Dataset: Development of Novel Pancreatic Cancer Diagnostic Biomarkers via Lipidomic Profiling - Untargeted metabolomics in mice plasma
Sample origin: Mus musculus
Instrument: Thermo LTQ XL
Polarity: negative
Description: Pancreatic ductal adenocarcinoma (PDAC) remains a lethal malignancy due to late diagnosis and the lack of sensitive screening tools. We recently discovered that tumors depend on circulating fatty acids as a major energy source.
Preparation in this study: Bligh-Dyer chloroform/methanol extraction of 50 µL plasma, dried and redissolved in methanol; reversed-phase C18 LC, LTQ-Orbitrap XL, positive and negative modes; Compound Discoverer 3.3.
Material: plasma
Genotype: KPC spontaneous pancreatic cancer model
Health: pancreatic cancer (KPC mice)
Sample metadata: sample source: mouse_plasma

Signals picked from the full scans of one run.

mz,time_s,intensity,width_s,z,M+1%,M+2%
378.9,16,4.0e4,44,-,-,-
154.9,61,1.2e5,5,-,-,-
215.0,65,1.1e6,6,-,-,-
268.8,65,5.1e5,4,-,-,-
217.0,65,3.4e5,5,-,-,-
266.8,65,3.3e5,4,-,-,-
270.8,65,3.2e5,3,-,-,-
150.9,65,2.9e5,4,-,-,-
152.9,65,2.7e5,4,-,-,-
210.8,65,2.3e5,3,-,-,-
124.0,65,2.0e5,3,-,-,-
208.8,65,1.8e5,2,-,-,-
94.9,65,4.9e5,8,-,-,-
92.9,65,2.8e5,9,-,-,-
276.8,65,2.3e5,3,-,-,-
278.8,66,2.8e5,4,-,-,-
179.1,66,3.6e5,10,-,-,-
220.9,66,2.0e5,4,-,-,-
218.9,66,1.9e5,5,-,-,-
249.1,67,8.0e5,3,-,-,-
228.9,69,3.7e5,14,-,-,-
286.9,69,2.9e5,14,-,-,-
288.9,69,2.5e5,7,-,-,-
298.9,69,2.2e5,10,-,-,-
296.9,69,3.2e5,13,-,-,-
105.0,69,3.2e5,14,-,-,-
170.9,69,2.3e5,11,-,-,-
230.9,69,2.2e5,13,-,-,-
103.0,71,9.3e5,15,-,-,-
113.0,75,1.6e6,10,-,-,-
238.9,75,5.5e5,11,-,-,-
306.9,75,3.6e5,11,-,-,-
181.0,75,3.5e5,9,-,-,-
316.9,75,2.6e5,7,-,-,-
240.9,75,1.7e5,8,-,-,-
293.0,76,1.8e5,4,-,-,-
157.0,76,1.2e6,11,-,-,-
147.0,77,6.7e5,14,-,-,-
201.0,77,3.9e5,7,-,-,-
149.0,77,2.4e5,10,-,-,-
288.9,78,1.8e5,4,-,-,-
420.2,79,3.6e5,3,-,-,-
92.9,79,2.5e5,14,-,-,-
278.8,79,2.3e5,3,-,-,-
218.9,79,1.8e5,3,-,-,-
276.8,79,1.8e5,2,-,-,-
187.0,80,1.4e6,2,-,-,-
114.1,81,2.5e6,3,-,-,-
249.1,81,2.3e6,3,1,12,-
268.8,81,4.1e5,9,-,-,-
172.0,81,2.7e5,3,-,-,-
270.8,81,2.6e5,8,-,-,-
210.8,81,1.9e5,7,-,-,-
266.8,82,2.7e5,7,-,-,-
189.1,82,3.5e5,5,-,-,-
223.1,82,3.3e5,5,-,-,-
160.8,84,1.2e6,53,-,-,-
162.8,84,1.2e6,53,-,-,-
152.9,84,2.6e5,14,-,-,-
150.9,84,2.5e5,13,-,-,-
283.1,86,3.3e5,5,-,-,-
148.0,86,1.8e5,4,-,-,-
251.1,88,8.3e5,6,-,-,-
217.1,88,5.5e5,6,-,-,-
338.1,88,2.9e5,6,-,-,-
203.1,88,1.4e5,4,-,-,-
116.1,89,3.0e5,6,-,-,-
173.1,89,3.4e5,7,-,-,-
117.0,94,1.7e5,17,-,-,-
265.1,95,2.4e6,7,1,11,-
231.1,95,1.2e6,8,1,13,-
130.1,95,9.1e5,8,-,-,-
299.1,95,8.4e5,8,1,16,-
187.1,95,6.9e5,8,-,-,-
188.0,95,2.8e5,9,-,-,-
323.1,95,2.6e5,7,-,-,-
164.1,96,5.9e5,9,-,-,-
221.1,96,2.5e5,8,-,-,-
222.0,96,1.3e5,4,-,-,-
92.9,101,1.0e5,36,-,-,-
410.2,105,1.5e6,10,1,23,-
420.2,105,8.5e5,9,1,24,-
374.2,105,5.7e5,9,1,23,-
412.2,105,5.1e5,8,1,19,-
164.8,105,3.9e5,52,-,-,-
154.9,105,1.7e5,37,-,-,-
268.8,105,1.1e5,36,-,-,-
156.9,105,1.1e5,32,-,-,-
297.2,106,1.9e5,12,-,-,-
235.2,107,1.0e5,14,-,-,-
270.8,112,5.5e4,8,-,-,-
158.9,117,8.7e4,51,-,-,-
266.8,117,5.9e4,8,-,-,-
158.9,120,7.7e4,15,-,-,-
197.8,120,7.5e4,21,-,-,-
236.1,121,1.6e5,6,-,-,-
293.2,122,1.1e6,9,1,18,-
221.2,122,1.4e5,9,-,-,-
191.1,122,1.0e5,8,-,-,-
351.1,122,9.0e4,7,-,-,-
329.2,123,7.9e4,6,-,-,-
390.2,131,4.3e5,7,1,19,-
233.9,131,1.7e5,34,-,-,-
426.2,131,9.0e4,6,-,-,-
235.2,133,1.4e5,10,-,-,-
164.9,133,1.3e5,76,-,-,-
219.8,147,2.4e5,32,-,-,-
221.8,151,1.6e5,33,-,-,-
265.1,156,2.2e5,26,-,-,-
297.2,161,4.7e5,23,1,16,-
233.2,161,1.9e5,8,-,-,-
175.0,161,1.7e5,82,-,-,-
103.0,161,1.3e5,57,-,-,-
242.9,161,3.7e4,6,-,-,-
173.0,161,3.5e4,14,-,-,-
105.0,162,4.2e4,40,-,-,-
205.0,162,3.8e4,14,-,-,-
309.2,165,1.1e5,15,-,-,-
406.2,169,1.0e5,7,-,-,-
239.2,170,1.4e5,7,-,-,-
311.2,173,1.6e6,17,1,17,4
379.2,173,1.1e5,15,-,-,-
369.1,173,8.3e4,15,-,-,-
353.2,173,7.6e4,10,-,-,-
198.1,183,1.4e5,5,-,-,-
393.2,183,1.1e5,5,-,-,-
377.2,184,1.9e5,5,-,-,-
242.2,184,1.8e5,6,-,-,-
391.3,187,9.5e6,6,1,26,2
427.3,187,9.3e5,6,1,24,-
293.2,187,5.9e5,8,-,-,-
240.2,187,3.5e5,5,-,-,-
214.2,187,3.3e5,6,-,-,-
429.3,187,2.8e5,6,-,-,-
325.2,188,2.9e6,10,1,18,4
449.3,188,3.8e5,5,-,-,-
459.3,188,3.6e5,6,-,-,-
383.1,190,7.3e4,4,-,-,-
103.0,191,1.0e5,29,-,-,-
241.2,193,1.0e5,5,-,-,-
250.1,194,4.0e5,6,1,16,-
337.2,197,1.6e5,9,-,-,-
397.2,197,8.4e4,7,-,-,-
407.2,198,2.0e5,10,-,-,-
215.0,198,6.1e4,9,-,-,-
181.0,198,4.1e4,3,-,-,-
339.2,201,3.3e6,11,1,20,4
169.0,201,1.4e5,123,-,-,-
277.2,202,1.8e5,5,-,-,-
391.2,202,1.6e5,5,-,-,-
381.2,202,1.5e5,6,-,-,-
313.1,202,1.2e5,4,-,-,-
303.2,202,1.0e5,6,-,-,-
212.2,202,8.7e4,3,-,-,-
256.2,202,1.2e5,5,-,-,-
267.2,202,1.2e5,4,-,-,-
297.2,202,1.1e5,6,-,-,-
417.2,205,2.1e5,10,-,-,-
659.3,205,6.7e4,3,-,-,-
635.3,205,9.3e4,5,-,-,-
321.2,206,1.2e6,7,1,17,-
611.3,206,1.8e5,10,1,32,-
489.3,208,6.9e4,4,-,-,-
113.0,209,2.9e5,62,-,-,-
485.3,210,1.6e5,8,-,-,-
243.2,210,7.4e4,6,-,-,-
249.0,211,6.2e4,14,-,-,-
181.0,211,5.6e4,14,-,-,-
512.3,213,1.2e5,5,-,-,-
489.3,213,5.9e4,2,-,-,-
307.2,213,5.7e4,2,-,-,-
473.3,214,4.8e5,6,1,29,-
588.5,215,1.9e5,4,1,36,-
489.3,215,5.9e4,2,-,-,-
587.3,216,2.1e5,5,-,-,-
562.3,216,9.6e4,4,-,-,-
452.3,216,5.7e4,3,-,-,-
347.2,217,6.4e4,2,-,-,-
405.2,217,6.4e4,3,-,-,-
270.2,217,6.1e4,2,-,-,-
349.2,219,7.2e4,3,-,-,-
613.3,220,9.3e4,5,-,-,-
612.3,222,2.7e5,5,1,36,-
538.3,222,2.7e5,5,1,24,-
269.2,222,8.4e4,4,-,-,-
327.2,223,9.9e4,3,-,-,-
250.1,223,8.9e4,16,-,-,-
303.2,225,1.5e5,4,-,-,-
566.3,225,1.0e5,4,-,-,-
279.2,225,2.9e5,5,-,-,-
476.3,226,5.9e5,5,1,23,-
249.1,226,1.3e5,5,-,-,-
405.2,227,1.1e5,3,-,-,-
270.2,227,1.1e5,3,-,-,-
612.3,228,4.0e5,3,1,35,-
361.2,228,1.1e5,3,-,-,-
588.3,230,7.2e5,4,1,31,-
285.2,230,1.3e5,19,-,-,-
500.3,230,3.9e5,4,1,28,-
524.3,230,2.8e5,4,-,-,-
313.3,230,8.6e4,3,-,-,-
295.2,231,1.9e5,4,-,-,-
564.3,232,2.7e6,5,1,29,5
504.3,232,2.2e5,5,-,-,-
419.2,232,3.5e5,4,1,24,-
215.0,232,8.3e4,39,-,-,-
476.3,233,8.1e5,4,1,22,-
284.2,233,3.7e5,4,-,-,-
240.2,233,2.1e5,4,-,-,-
554.3,233,1.3e5,14,-,-,-
615.3,233,2.3e5,4,-,-,-
590.3,235,1.4e5,3,-,-,-
608.3,237,5.9e4,2,-,-,-
542.3,237,5.9e4,2,-,-,-
333.2,237,1.7e5,4,-,-,-
379.2,237,6.6e4,2,-,-,-
257.2,237,6.4e4,5,-,-,-
113.0,239,1.6e5,8,-,-,-
363.2,240,1.4e5,4,-,-,-
566.3,241,4.1e5,4,1,28,-
319.2,242,1.1e5,3,-,-,-
173.0,242,1.5e5,6,-,-,-
335.2,243,7.7e5,4,1,20,-
478.3,244,1.6e5,3,-,-,-
540.3,244,4.4e6,6,1,28,5
480.3,245,3.9e5,6,-,-,-
511.3,245,2.5e5,5,-,-,-
452.3,245,2.3e6,4,1,22,-
377.3,245,7.8e5,4,1,22,-
255.2,245,3.5e5,5,-,-,-
376.3,245,3.2e5,5,-,-,-
417.2,245,3.1e5,5,-,-,-
530.3,246,1.7e5,7,-,-,-
433.2,246,1.7e5,3,-,-,-
285.2,247,2.9e5,10,-,-,-
299.3,247,4.2e5,9,-,-,-
313.3,247,4.0e5,13,-,-,-
341.3,247,1.3e5,6,-,-,-
311.3,247,1.2e5,2,-,-,-
297.2,248,2.6e5,5,-,-,-
566.3,249,1.5e6,5,1,30,-
506.3,249,1.1e5,2,-,-,-
556.3,249,9.5e4,2,-,-,-
173.0,250,1.6e5,3,-,-,-
478.3,250,7.4e5,4,1,26,-
281.2,250,1.3e5,3,-,-,-
465.3,252,8.5e6,7,1,30,5
271.2,252,9.1e5,4,1,15,-
479.3,252,2.0e5,11,-,-,-
169.0,252,1.1e5,6,-,-,-
377.3,253,3.4e5,4,-,-,-
298.2,254,9.5e5,4,-,-,-
433.3,254,8.8e5,4,1,26,-
533.3,255,1.6e5,6,-,-,-
493.4,256,1.9e5,4,-,-,-
277.2,256,1.7e5,3,-,-,-
349.2,257,1.7e5,3,-,-,-
173.0,258,9.8e4,4,-,-,-
592.4,258,1.1e5,3,-,-,-
297.2,258,9.0e4,3,-,-,-
390.2,259,1.2e5,3,-,-,-
312.3,259,2.0e6,4,-,-,-
447.3,259,1.9e6,4,1,29,-
268.2,259,9.4e5,5,1,19,-
554.3,259,2.3e5,6,-,-,-
113.0,262,3.3e5,11,-,-,-
526.3,262,1.7e5,3,-,-,-
253.2,262,9.1e4,2,-,-,-
395.2,264,1.5e5,3,-,-,-
391.3,264,1.2e5,2,-,-,-
327.2,264,2.7e6,3,1,22,-
313.3,264,3.3e5,17,-,-,-
283.2,264,2.2e5,3,-,-,-
419.3,264,1.2e5,2,-,-,-
745.6,265,2.0e5,6,-,-,-
191.0,265,3.3e5,4,-,-,-
669.6,266,3.7e5,8,1,37,-
659.5,266,2.1e5,5,-,-,-
303.2,267,7.3e5,4,-,-,-
282.2,268,1.5e5,2,-,-,-
363.2,269,1.4e6,2,-,-,-
349.3,269,7.7e5,3,-,-,-
351.3,269,2.4e5,3,-,-,-
347.3,270,1.4e6,3,1,24,-
363.2,271,6.8e6,4,1,23,4
299.3,271,3.6e5,4,-,-,-
279.2,271,1.8e6,4,1,20,-
389.2,271,2.9e5,4,-,-,-
461.3,272,5.4e5,4,-,-,-
405.3,272,3.8e5,3,-,-,-
326.3,273,4.3e5,4,-,-,-
282.2,273,2.5e5,3,-,-,-
283.3,273,2.3e5,3,-,-,-
480.3,273,1.6e6,4,1,25,-
374.2,273,7.8e5,8,1,23,-
568.4,274,1.5e6,8,1,31,-
389.3,274,5.0e5,4,-,-,-
205.0,275,2.1e5,4,-,-,-
558.3,275,1.0e5,2,-,-,-
173.0,276,2.0e5,5,-,-,-
594.4,277,1.0e5,3,-,-,-
169.0,278,1.1e5,4,-,-,-
378.3,280,1.2e5,3,-,-,-
329.2,281,5.4e5,3,-,-,-
309.2,281,1.1e5,2,-,-,-
461.3,281,3.9e6,4,1,28,4
326.3,281,3.5e6,4,1,20,-
299.3,282,3.6e5,5,-,-,-
113.0,284,3.1e5,7,-,-,-
377.3,285,9.9e5,4,-,-,-
327.3,285,3.0e5,15,-,-,-
459.3,285,2.7e5,3,-,-,-
340.3,286,1.0e7,4,1,3,-
296.3,286,5.2e6,4,1,20,-
341.3,286,2.3e6,4,-,-,-
255.2,286,5.1e5,3,-,-,-
339.2,286,2.9e5,2,-,-,-
365.2,286,2.9e5,3,-,-,-
475.3,286,1.6e7,4,1,29,4
369.3,286,2.4e5,4,-,-,-
539.3,288,3.2e5,6,-,-,-
857.5,290,1.5e6,5,1,47,-
115.3,290,3.6e5,7,-,-,-
355.3,290,3.5e5,9,-,-,-
339.2,290,2.7e5,3,-,-,-
465.3,291,2.1e6,5,1,31,-
883.5,291,5.8e5,4,1,51,-
833.5,291,5.3e5,5,-,-,-
115.4,291,4.6e5,6,-,-,-
404.3,291,3.1e5,7,-,-,-
77.2,291,2.5e5,5,-,-,-
146.0,291,3.4e5,6,-,-,-
325.2,291,3.2e5,6,-,-,-
281.2,291,2.8e5,4,-,-,-
311.2,291,2.6e5,6,-,-,-
341.3,294,3.3e5,6,-,-,-
369.3,295,2.3e5,8,-,-,-
310.3,295,3.9e5,4,-,-,-
383.3,295,1.7e5,5,-,-,-
395.3,296,2.9e5,2,-,-,-
391.3,299,1.1e7,4,1,24,4
411.3,299,1.6e6,4,1,24,-
375.3,299,1.4e6,4,1,22,-
309.2,299,5.8e5,4,-,-,-
413.3,299,5.4e5,4,-,-,-
377.3,299,1.8e6,4,1,21,30
427.3,299,9.6e5,4,-,-,-
429.2,299,3.3e5,3,-,-,-
370.3,300,2.7e5,3,-,-,-
489.3,300,1.2e6,4,1,27,-
354.3,300,8.1e5,4,-,-,-
897.5,300,4.5e5,4,-,-,-
402.3,302,2.7e5,5,-,-,-
421.3,303,1.4e5,2,-,-,-
873.5,303,2.8e5,5,1,57,-
169.0,303,1.1e5,2,-,-,-
417.3,304,5.9e5,3,-,-,-
849.5,306,4.0e5,5,1,45,-
899.5,306,1.8e5,4,-,-,-
339.2,309,1.1e5,6,-,-,-
885.5,309,1.2e6,9,1,47,17
875.5,310,2.0e5,4,-,-,-
77.2,310,1.8e5,11,-,-,-
77.2,310,1.7e5,9,-,-,-
489.3,311,2.0e6,4,1,29,-
354.3,311,1.7e6,4,1,20,-
861.5,311,1.8e5,5,-,-,-
466.3,312,2.3e5,12,-,-,-
77.2,312,2.1e5,17,-,-,-
93.4,312,2.0e5,9,-,-,-
115.3,312,1.8e5,4,-,-,-
503.3,316,1.1e7,5,1,32,4
368.3,316,7.7e6,5,1,24,2
324.3,316,3.2e6,5,1,24,-
857.5,318,2.3e5,5,-,-,-
337.3,319,2.3e5,10,-,-,-
115.3,319,3.6e5,31,-,-,-
146.0,319,3.0e5,19,-,-,-
77.2,319,2.5e5,12,-,-,-
115.3,319,2.2e5,27,-,-,-
402.3,320,4.5e5,4,-,-,-
369.3,320,3.4e5,9,-,-,-
339.2,320,1.4e5,4,-,-,-
466.3,320,2.5e5,5,-,-,-
367.2,321,2.7e5,2,-,-,-
431.3,322,2.2e5,2,-,-,-
311.2,322,1.8e5,7,-,-,-
353.3,322,3.5e5,4,-,-,-
115.4,322,3.4e5,17,-,-,-
383.3,322,2.6e5,8,-,-,-
397.4,322,2.4e5,7,-,-,-
355.3,322,2.3e5,6,-,-,-
321.3,322,2.3e5,6,-,-,-
393.2,322,1.9e5,3,-,-,-
411.4,322,1.6e5,5,-,-,-
106.1,323,1.9e5,14,-,-,-
473.3,325,1.4e5,2,-,-,-
338.3,325,1.4e5,3,-,-,-
169.0,325,9.9e4,2,-,-,-
901.5,328,6.6e5,5,1,50,-
